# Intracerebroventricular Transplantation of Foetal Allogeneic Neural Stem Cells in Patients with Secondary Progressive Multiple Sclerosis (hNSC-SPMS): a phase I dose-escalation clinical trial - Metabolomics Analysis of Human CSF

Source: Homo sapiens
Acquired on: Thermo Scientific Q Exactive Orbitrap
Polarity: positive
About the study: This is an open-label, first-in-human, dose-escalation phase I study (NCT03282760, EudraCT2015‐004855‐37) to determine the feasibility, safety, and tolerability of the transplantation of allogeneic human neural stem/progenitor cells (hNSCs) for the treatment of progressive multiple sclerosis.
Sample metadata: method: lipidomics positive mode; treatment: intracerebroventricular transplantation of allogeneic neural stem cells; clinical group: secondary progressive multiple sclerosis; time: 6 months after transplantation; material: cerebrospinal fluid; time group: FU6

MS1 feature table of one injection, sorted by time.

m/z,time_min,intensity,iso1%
581.114,2.17,2.5e5,50
553.811,2.17,2.1e5,38
371.304,2.17,1.8e5,-
210.991,2.17,1.5e5,-
371.902,2.17,1.4e5,-
268.995,2.17,1.3e5,-
267.998,2.17,1.3e5,-
610.238,2.17,1.2e5,-
554.530,2.17,9.0e4,-
343.050,2.17,8.3e4,-
563.165,2.17,7.8e4,-
301.066,2.17,6.9e4,-
222.970,2.17,6.0e4,-
248.982,2.17,5.6e4,-
148.065,2.17,4.8e4,-
584.155,2.19,2.4e5,-
281.043,2.19,1.7e5,-
507.066,2.19,1.3e5,-
207.027,2.19,1.1e5,-
611.240,2.19,7.7e4,-
619.141,2.19,7.6e4,-
327.057,2.19,5.2e4,-
203.087,2.19,5.2e4,-
289.076,2.19,4.7e4,-
475.002,2.21,2.4e5,-
638.126,2.21,1.6e5,-
491.035,2.21,1.4e5,-
656.194,2.21,9.5e4,-
248.988,2.21,7.1e4,-
435.257,2.21,7.1e4,-
341.306,2.21,6.2e4,-
282.279,2.21,6.1e4,-
599.113,2.21,4.4e4,-
438.379,2.23,3.7e4,-
724.143,2.25,1.8e5,-
644.188,2.25,9.0e4,-
173.129,2.25,6.9e4,-
238.078,2.27,2.1e5,-
239.076,2.27,1.6e5,-
450.115,2.27,1.4e5,-
163.060,2.27,1.1e5,-
449.080,2.27,5.4e4,-
412.094,2.27,5.2e4,-
408.309,2.29,2.4e5,-
545.080,2.29,1.7e5,50
181.071,2.29,1.5e5,-
709.145,2.29,1.4e5,50
522.205,2.29,1.4e5,-
226.180,2.29,1.2e5,-
498.168,2.29,1.2e5,-
250.178,2.29,9.8e4,-
209.154,2.29,7.7e4,-
271.227,2.29,7.4e4,-
211.169,2.29,6.4e4,-
193.159,2.29,5.5e4,-
379.282,2.29,4.0e4,-
688.160,2.31,2.3e5,-
689.162,2.31,1.7e5,-
358.049,2.31,4.6e4,-
948.236,2.33,2.4e5,77
382.044,2.33,2.2e5,-
523.068,2.33,1.9e5,-
491.125,2.33,1.6e5,-
567.118,2.33,1.5e5,-
419.316,2.33,1.3e5,-
433.083,2.33,1.2e5,-
433.065,2.33,1.1e5,-
589.099,2.33,9.3e4,-
342.998,2.33,6.9e4,-
450.165,2.33,6.8e4,-
947.236,2.35,2.3e5,-
344.976,2.35,2.0e5,-
475.185,2.35,1.7e5,-
695.095,2.35,1.6e5,-
433.047,2.35,1.5e5,-
627.161,2.35,1.5e5,-
419.085,2.35,1.5e5,-
357.050,2.35,1.4e5,-
696.097,2.35,1.2e5,-
655.103,2.35,1.2e5,-
697.093,2.35,1.1e5,-
361.007,2.35,9.2e4,-
244.190,2.35,9.1e4,-
583.082,2.35,6.4e4,-
731.165,2.35,6.4e4,-
598.115,2.35,5.9e4,-
415.341,2.37,6.8e4,-
526.432,2.37,3.8e4,-
406.138,2.37,3.7e4,-
655.132,2.39,2.0e5,48
781.188,2.39,1.1e5,-
684.256,2.39,5.7e4,-
285.298,2.41,1.4e5,-
158.972,2.41,4.5e4,-
718.208,2.43,4.5e4,-
310.310,2.46,1.9e5,-
778.209,2.46,1.5e5,73
819.237,2.46,1.1e5,-
381.297,2.46,9.1e4,-
341.305,2.46,4.9e4,-
